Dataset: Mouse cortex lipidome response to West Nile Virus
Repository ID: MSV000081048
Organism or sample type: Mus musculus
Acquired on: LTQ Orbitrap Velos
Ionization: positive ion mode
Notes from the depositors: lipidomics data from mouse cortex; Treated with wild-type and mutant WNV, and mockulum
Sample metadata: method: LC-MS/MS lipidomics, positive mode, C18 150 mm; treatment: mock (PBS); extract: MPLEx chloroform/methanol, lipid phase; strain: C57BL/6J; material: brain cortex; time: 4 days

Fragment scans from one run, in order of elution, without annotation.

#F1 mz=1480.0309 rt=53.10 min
599.5831:27, 693.5306:10, 694.6293:26, 720.7650:28
721.7047:5, 732.7512:15, 733.5931:43, 734.7197:44
740.4996:100, 746.6451:23, 760.5737:13, 761.5668:7
772.9375:4, 821.6089:17, 917.8337:6, 943.7369:4
1111.8977:6, 1420.0438:7

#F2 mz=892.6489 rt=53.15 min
184.0606:3, 452.3639:5, 564.2921:8, 627.6290:3
642.8354:4, 707.5466:15, 709.3979:100, 711.2246:5
794.6799:6, 805.6655:5, 824.0314:6, 832.4990:11
833.4413:59, 834.6327:7, 836.4923:7, 865.6176:5
874.5651:7, 875.6694:3

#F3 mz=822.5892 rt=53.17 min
183.9649:100, 185.0456:21, 185.9876:9, 637.6804:6
763.4657:19, 766.5126:5

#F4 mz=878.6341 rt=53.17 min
184.0730:59, 237.2898:6, 246.0883:28, 334.9692:6
380.4134:5, 396.1427:6, 470.2975:6, 496.1570:7
710.3250:8, 750.3019:7, 765.3668:9, 766.3826:39
796.8776:6, 803.1339:7, 812.8569:6, 822.4478:100
827.3650:6, 830.0868:6

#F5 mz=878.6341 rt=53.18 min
245.9717:8, 651.5577:3, 785.6437:2, 821.4406:10
822.4962:100, 823.1377:3, 860.7516:5

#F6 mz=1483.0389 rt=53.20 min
313.3253:5, 314.2610:4, 599.5737:38, 600.5850:72
601.5785:66, 602.6440:19, 692.5815:6, 693.6438:2
707.0562:2, 737.5262:2, 739.7170:2, 740.5840:37
741.5648:67, 742.5104:100, 743.6165:29, 790.6953:3
791.7395:4, 1440.5710:2

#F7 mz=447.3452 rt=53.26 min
85.0819:12, 141.0709:60, 148.9723:3, 289.1020:100
307.2659:33, 429.4101:3

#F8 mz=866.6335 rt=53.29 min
227.1813:10, 260.2945:16, 341.2468:9, 401.4485:9
478.3365:21, 481.4513:8, 500.3250:13, 610.4502:23
648.3390:10, 683.5201:56, 711.5876:15, 724.1260:13
725.6459:100, 779.9479:8, 784.6926:22, 807.4652:46
822.2825:8, 848.7295:43

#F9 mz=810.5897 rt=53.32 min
184.0365:100, 185.0491:35, 186.0417:8, 264.2872:16
444.4490:12, 460.3199:7, 479.4120:5, 495.6033:10
496.5087:6, 527.1533:4, 537.7852:6, 554.2992:4
571.3423:8, 611.6632:6, 630.9556:13, 709.5159:5
751.7234:9, 792.6769:11

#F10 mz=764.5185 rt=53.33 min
262.2488:56, 264.2519:5, 340.3411:3, 450.7250:6
533.4757:4, 583.7083:9, 584.6475:100, 586.5397:9
602.6635:80, 603.3806:4, 622.5396:5, 623.6140:42
678.1261:4, 709.4761:25, 721.4297:15

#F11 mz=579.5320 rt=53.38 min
222.1053:37, 223.1447:12, 239.2614:46, 254.2654:18
265.2987:17, 267.2444:80, 295.3173:21, 309.3550:24
322.3931:53, 323.2830:13, 335.1731:13, 341.2090:17
342.3460:11, 389.1793:20, 507.4795:27, 541.1826:19
550.2387:15, 561.5601:100

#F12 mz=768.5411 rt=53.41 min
184.0576:4, 384.7565:5, 466.3175:3, 563.6750:3
576.4553:6, 585.5970:22, 588.6710:80, 590.7632:3
606.7074:37, 625.7794:3, 626.6877:3, 627.6591:31
670.6644:4, 709.5337:100, 710.5087:3, 750.7733:3

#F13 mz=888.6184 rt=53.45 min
283.0027:5, 623.9545:2, 627.7601:2, 628.6684:2
651.6123:5, 703.6414:25, 747.5787:9, 790.6887:6
801.2566:3, 806.5636:100, 807.3734:6, 808.8346:4
828.7764:3, 829.4829:4, 830.6222:3, 845.6580:3
860.7173:2, 870.6526:14

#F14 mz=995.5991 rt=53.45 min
95.0853:3, 184.1116:3, 220.0881:29, 232.0880:30
275.1301:5, 293.1407:5, 330.0649:100, 345.1568:2
373.1067:73

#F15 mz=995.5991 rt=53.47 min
231.9944:6, 330.0328:42, 373.0870:100, 374.1093:3
623.4915:7, 627.6723:2, 768.6240:3, 952.5852:34

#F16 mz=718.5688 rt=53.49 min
184.0050:100, 577.6127:4, 701.8547:2

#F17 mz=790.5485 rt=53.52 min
184.0966:11, 262.2959:19, 264.2842:20, 266.2674:2
550.5003:4, 593.9310:2, 598.7227:3, 605.6466:34
610.5772:74, 611.5018:5, 612.6689:13, 628.6752:37
649.5612:100, 650.1876:6, 746.3080:3, 747.4608:11
772.6149:3

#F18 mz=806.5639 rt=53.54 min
184.0231:40, 550.1854:3, 623.5362:12, 626.6450:17
644.7248:2, 747.5482:100, 748.8080:5, 787.6852:2

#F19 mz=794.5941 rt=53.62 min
183.9641:100, 184.9788:25, 185.9864:9, 611.5249:7
614.5927:7, 625.5645:3, 632.7347:4, 651.5645:2
652.5556:3, 653.5579:47, 734.9814:2, 735.6342:28
776.8890:2

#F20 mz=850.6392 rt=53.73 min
184.0663:8, 237.2809:12, 247.1637:14, 276.0897:14
367.2854:5, 415.4182:5, 665.5136:10, 668.7595:11
684.3741:10, 704.5658:8, 713.7037:10, 717.6816:16
772.0717:21, 806.6572:16, 813.0840:13, 831.5959:9
832.6343:18, 850.6499:100

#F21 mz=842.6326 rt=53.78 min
220.1941:4, 391.3738:5, 411.4336:2, 479.4507:4
535.6088:3, 633.7010:2, 636.6394:9, 655.6539:7
657.6066:100, 701.5737:26, 702.1782:7, 716.7922:2
731.4659:3, 744.9364:9, 759.4683:4, 771.5557:5
783.5392:7, 824.9249:5

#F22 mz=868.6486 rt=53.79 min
262.1096:88, 295.1566:24, 369.3151:37, 465.5515:17
517.4624:18, 528.3030:49, 564.2581:36, 569.4629:22
584.2708:23, 602.4637:100, 683.7976:27, 685.4240:25
727.5632:81, 770.8557:55, 788.5187:16, 809.6626:91
810.8425:30, 851.6934:17

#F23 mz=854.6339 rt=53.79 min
106.9035:4, 146.9817:6, 147.9479:5, 184.0730:100
246.0878:29, 297.8157:6, 344.6916:5, 375.0284:4
430.0210:5, 557.7448:3, 671.5021:11, 681.7493:4
692.7973:4, 841.3801:4

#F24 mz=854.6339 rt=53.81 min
183.9786:91, 246.0358:15, 416.4998:15, 445.2744:34
470.3538:24, 487.4243:10, 627.6842:100, 695.5533:80
720.5913:25, 731.4458:29, 732.0636:39, 767.6477:51
811.3232:31, 836.8491:67

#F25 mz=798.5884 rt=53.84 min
184.0389:100, 185.0097:25, 186.0210:10

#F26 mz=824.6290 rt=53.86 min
183.9070:25, 239.0783:18, 469.1391:18, 488.3545:46
572.2352:18, 581.4600:21, 599.7137:15, 612.3575:57
614.4514:23, 637.3769:100, 644.8660:64, 700.5872:58
752.4984:46, 768.6796:30, 775.5082:22, 780.7601:45
794.5468:14

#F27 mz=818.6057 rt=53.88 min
184.0257:80, 635.5758:14, 677.7244:4, 759.5591:100

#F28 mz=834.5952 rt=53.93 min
183.9830:100, 649.5786:8, 651.6920:4, 736.7617:2
747.5162:19, 774.5831:5, 775.6244:22

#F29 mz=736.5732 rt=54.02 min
184.0234:100, 185.0078:28, 186.0321:11

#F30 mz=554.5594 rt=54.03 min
197.1825:89, 466.3352:54, 483.3059:21, 499.4912:100

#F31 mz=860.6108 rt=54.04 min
184.0385:100, 307.9597:9, 461.4348:3, 504.3396:5
604.4055:3, 617.6678:11, 653.5353:9, 675.6564:27
763.6935:10, 773.6078:5, 800.9185:17, 801.9573:5
804.6747:5, 825.9387:4

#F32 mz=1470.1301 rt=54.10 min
734.7029:84, 735.6444:100, 736.6188:21, 748.6569:13
749.6630:16, 750.6658:4, 917.7007:4, 918.7089:7
919.6954:2, 1410.1812:4, 1411.1815:2

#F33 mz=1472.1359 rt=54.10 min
124.9996:5, 184.0730:100, 185.0767:21, 186.0774:11

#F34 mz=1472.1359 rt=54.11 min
734.4901:5, 735.8134:62, 736.6769:100, 737.7932:48
738.7101:25, 749.7876:10, 750.6152:19, 756.6409:10
860.6987:3, 918.7366:22, 920.9072:4, 1413.1019:7

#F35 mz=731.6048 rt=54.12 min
184.0206:5, 266.2234:100, 268.1997:11, 339.4086:8
346.3395:3, 402.3296:8, 420.4382:6, 520.5526:2
526.7306:7, 585.6799:28, 608.6638:9, 637.7150:6

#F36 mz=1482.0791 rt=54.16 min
734.5978:100, 735.6034:32, 736.7013:13, 746.6620:17
747.7411:16, 748.6194:13, 749.6637:5, 760.7793:5
919.9774:3, 985.2527:6, 1113.6940:17, 1114.6266:7
1422.9824:5

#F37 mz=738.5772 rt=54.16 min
124.9996:4, 184.0730:100, 185.0766:41, 186.0773:46
187.0806:10

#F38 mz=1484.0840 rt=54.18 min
734.7592:46, 735.6581:100, 736.8067:14, 737.7059:10
742.2687:4, 745.8708:12, 746.6490:7, 747.7113:10
748.8029:55, 749.9284:18, 750.6959:57, 751.5762:11
917.6244:42, 932.7570:6, 1425.3635:3, 1466.5101:14
1468.3259:6, 1470.2985:6

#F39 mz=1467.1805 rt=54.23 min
447.4038:5, 713.8339:7, 731.7305:38, 732.7925:69
733.7177:38, 734.7883:79, 735.8120:52, 736.6272:15
748.7264:11, 749.6556:16, 750.6948:6, 816.9208:4
837.8063:5, 860.7947:3, 917.7183:100, 918.5948:60
919.6810:39, 1407.2977:5

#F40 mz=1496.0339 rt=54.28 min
364.3182:19, 385.3063:10, 508.3081:3, 607.4897:8
730.6545:5, 734.7396:21, 735.7698:14, 736.6997:3
748.5452:100, 760.5719:17, 761.5935:27, 762.6508:6
775.6160:3, 917.6716:3, 970.8840:14, 1128.6079:11
1129.5154:4, 1436.1798:4

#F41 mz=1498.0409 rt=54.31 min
364.2538:21, 365.2987:8, 385.2490:21, 386.3718:9
607.7494:6, 608.6646:7, 734.6505:9, 735.6080:10
736.7076:14, 748.6058:39, 749.5169:100, 750.6575:57
761.7581:12, 763.6144:15, 971.8890:16, 1131.0432:12
1224.0979:5, 1468.9963:5

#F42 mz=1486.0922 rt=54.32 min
551.5682:11, 570.4435:11, 571.4090:8, 694.5144:6
695.6155:6, 734.6310:24, 735.6904:57, 736.6823:100
737.7261:59, 738.8500:13, 751.7711:12, 753.6970:36
754.7158:64, 755.6695:17, 756.8845:6, 1118.8737:7
1120.9438:46, 1469.2948:9

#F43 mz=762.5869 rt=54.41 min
183.9967:100, 185.0167:26, 186.0169:13

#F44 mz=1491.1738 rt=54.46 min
731.6545:55, 745.7104:3, 756.7808:5, 757.7025:2
760.6322:77, 774.6570:6, 914.7146:3, 943.6735:100
944.4752:3

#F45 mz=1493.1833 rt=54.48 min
714.4787:4, 731.6529:50, 732.6797:61, 733.6506:9
745.7640:2, 746.7153:3, 760.6337:58, 761.6283:66
762.7325:15, 774.6486:6, 775.6507:10, 884.7892:2
915.8839:3, 943.6825:74, 944.6978:100, 945.7410:23

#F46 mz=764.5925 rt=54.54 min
124.9997:3, 184.0732:100, 185.0768:42, 186.0775:43
187.0809:10

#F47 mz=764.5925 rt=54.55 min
184.0026:100, 184.9259:46, 186.0639:62, 187.9961:2
499.4317:6, 500.4058:2, 623.1405:4, 721.5557:8

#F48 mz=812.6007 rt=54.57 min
184.0009:100, 185.0292:32, 185.9754:10, 605.8725:2
627.5265:14, 714.6995:2

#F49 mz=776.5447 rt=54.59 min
198.1133:18, 291.1192:15, 386.3485:27, 387.6957:15
390.1790:100, 391.3372:96, 392.4115:96, 436.4083:5
758.6981:42

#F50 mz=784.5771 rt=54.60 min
184.0370:11, 599.5529:3, 600.5824:3, 601.6459:16
724.6852:11, 725.5525:100, 726.2333:3

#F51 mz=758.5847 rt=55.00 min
288.9487:8, 292.3461:100, 294.2272:31, 430.4992:12
447.5065:16, 699.4756:29

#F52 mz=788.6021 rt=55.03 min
184.0429:100, 185.0161:26, 186.0160:11, 524.5505:2

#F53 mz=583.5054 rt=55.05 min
187.1210:25, 279.3013:100, 281.3266:42, 282.1508:12
285.3022:33, 425.6581:71, 427.2043:41, 509.5652:24
565.6612:85

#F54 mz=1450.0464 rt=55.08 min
361.2639:13, 362.2873:5, 364.2424:31, 365.2775:16
366.3218:4, 484.3026:4, 583.5927:5, 584.6205:10
585.6379:4, 706.9031:2, 707.6030:5, 724.5225:53
725.5819:100, 726.5409:56, 947.0201:5, 947.8320:11
948.8638:21, 1309.0046:3

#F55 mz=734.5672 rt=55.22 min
184.0191:100, 185.1141:19, 292.2833:3, 293.3314:3
497.4149:3

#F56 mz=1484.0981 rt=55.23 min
430.0354:14, 694.6199:10, 734.6438:58, 735.5303:46
749.5507:37, 760.5962:100, 763.6622:4, 775.7130:10
888.3186:12, 1111.5730:14, 1360.9219:7, 1466.0720:6

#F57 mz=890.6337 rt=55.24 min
292.1732:8, 293.1924:5, 487.4363:7, 504.2831:4
505.4479:4, 530.3763:4, 604.6191:12, 605.9603:4
650.5049:11, 651.5732:27, 705.6687:49, 749.6129:82
767.6918:8, 792.6884:7, 808.7129:100, 809.4620:8
847.7053:54, 856.8591:4

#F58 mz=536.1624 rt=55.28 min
149.0448:55, 167.0553:15, 221.0843:12, 223.0634:10
225.0428:4, 239.0948:6, 281.0510:66, 299.0615:100
326.9651:4, 341.0175:9, 344.9763:22, 355.0699:2
359.0283:16, 415.0363:44, 503.1076:2

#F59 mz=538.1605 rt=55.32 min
149.0446:89, 150.0433:12, 151.0413:28, 167.0551:25
221.0837:13, 223.0652:14, 281.0506:61, 282.0508:29
283.0478:70, 299.0611:91, 300.0618:43, 301.0583:100
343.0144:12, 344.9750:13, 346.9733:32, 361.0253:23
416.0364:13, 417.0337:78

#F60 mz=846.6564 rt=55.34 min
262.9145:7, 264.2908:15, 432.5104:6, 564.4258:7
586.6027:16, 604.6265:19, 627.5518:35, 661.9077:20
688.3702:23, 704.7441:10, 705.6179:12, 706.7645:7
758.7076:7, 766.7382:100, 787.6636:6, 788.5189:8
811.3868:14, 828.5532:9

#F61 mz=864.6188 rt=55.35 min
134.9703:3, 146.9825:4, 184.0729:100, 185.0760:22
186.0771:10, 207.9981:12, 257.1966:4, 262.0500:14
296.2992:3, 316.1428:4, 339.2306:4, 495.7435:3
500.4096:4, 564.3230:3, 622.9897:3, 657.5618:3
786.6157:4, 797.3145:3

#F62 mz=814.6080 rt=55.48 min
124.9996:3, 184.0729:100, 185.0766:39, 186.0773:38
187.0807:8

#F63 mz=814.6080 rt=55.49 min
184.0406:100, 185.0746:36, 186.0193:51, 186.9949:9
188.0401:5, 530.3979:4, 607.6603:5, 673.5958:3
691.6996:2, 716.4906:3, 796.9489:2

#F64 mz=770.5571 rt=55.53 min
183.9978:34, 265.3044:3, 421.2322:3, 589.7026:5
590.9210:12, 607.3806:9, 628.5896:8, 629.5873:100
711.6434:35, 727.4213:14

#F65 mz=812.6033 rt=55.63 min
183.9971:100, 184.9971:24, 185.9926:10

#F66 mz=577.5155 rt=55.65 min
137.1507:1, 191.0798:6, 201.2545:5, 207.1649:2
209.0904:3, 223.1864:4, 246.1441:5, 251.2889:2
265.2460:35, 297.2740:2, 321.3425:7, 577.5132:100

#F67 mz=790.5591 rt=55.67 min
185.1767:4, 430.4537:6, 649.5333:62, 692.9359:15
747.5697:100, 775.4381:12

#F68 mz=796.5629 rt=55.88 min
184.1755:8, 511.4385:5, 573.4915:10, 614.7219:11
616.9891:28, 634.7743:19, 652.7216:24, 653.6476:52
654.6299:30, 655.6871:100, 698.6311:15, 738.6448:9

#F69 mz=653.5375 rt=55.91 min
143.0581:13, 155.0962:12, 157.0792:11, 169.0763:14
171.0974:10, 173.1677:14, 185.1029:13, 187.0753:10
199.1240:12, 201.1189:12, 202.1277:10, 213.2014:13
268.2396:13, 341.3276:68, 342.3156:100, 343.3064:57
368.2794:13, 369.3446:11

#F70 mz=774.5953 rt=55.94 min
184.0848:31, 390.1147:9, 508.5919:27, 650.6355:18
674.6781:3, 676.5612:100, 677.9395:14, 695.5293:13
756.7422:11

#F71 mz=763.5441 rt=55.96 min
91.0541:3, 93.0696:2, 105.0693:2, 124.9993:3
184.0729:100, 185.0766:29, 186.0772:22, 187.0803:2
280.2990:4, 281.3026:3, 378.2742:3, 385.2720:7
386.2757:11

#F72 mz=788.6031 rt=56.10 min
184.0414:100, 185.0876:16, 367.3102:3, 408.3714:5
430.2819:8, 626.5085:11, 651.5588:10, 690.5663:9
732.3212:20, 784.0825:6

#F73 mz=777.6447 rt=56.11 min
166.0066:5, 183.9867:100, 184.9742:12, 186.1714:3
339.2796:3, 393.4091:2, 493.2250:3, 504.5809:5
511.2451:5, 538.5004:4, 563.7647:8, 615.8699:5
636.7538:10, 653.7747:5, 701.1132:5, 741.6987:2
759.7214:5, 760.6141:7

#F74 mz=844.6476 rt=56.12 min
184.1058:19, 451.2722:22, 460.5645:7, 587.6688:19
637.5573:5, 703.6106:100, 731.9176:23, 735.7157:9
747.6868:26, 764.9872:32, 771.8856:53, 784.5295:14
808.7557:16, 826.8230:4
